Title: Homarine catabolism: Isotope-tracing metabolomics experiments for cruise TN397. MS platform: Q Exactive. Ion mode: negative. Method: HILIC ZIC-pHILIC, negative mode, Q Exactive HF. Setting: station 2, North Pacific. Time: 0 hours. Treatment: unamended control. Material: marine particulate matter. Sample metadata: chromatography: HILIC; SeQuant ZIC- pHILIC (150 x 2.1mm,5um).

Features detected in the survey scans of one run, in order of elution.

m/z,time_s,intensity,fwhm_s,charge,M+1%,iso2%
151.0616,1488,8.8e4,72,-,-,-
135.0667,1488,4.9e4,13,-,-,-
116.9275,1489,1.1e5,9,-,-,-
141.0660,1489,6.0e4,33,-,-,-
84.0443,1489,4.5e4,18,-,-,-
217.0727,1490,6.0e4,33,-,-,-
117.0031,1490,4.4e4,17,-,-,-
119.0240,1491,3.6e5,57,-,-,-
91.0389,1491,8.4e4,105,-,-,-
90.0185,1491,6.7e4,54,-,-,-
181.0726,1491,5.5e4,8,-,-,-
61.0270,1492,8.7e4,26,-,-,-
61.0165,1494,5.4e5,6,-,-,-
161.0461,1494,1.9e5,71,-,-,-
115.0026,1494,5.1e4,20,-,-,-
61.1154,1495,2.2e5,43,-,-,-
121.0033,1495,4.5e4,12,-,-,-
61.0175,1496,3.6e5,5,-,-,-
132.0193,1496,8.5e4,30,-,-,-
88.0029,1497,3.4e5,74,-,-,-
61.0017,1497,2.2e5,5,-,-,-
61.0273,1497,6.6e4,11,-,-,-
80.9156,1499,3.6e5,4,-,-,-
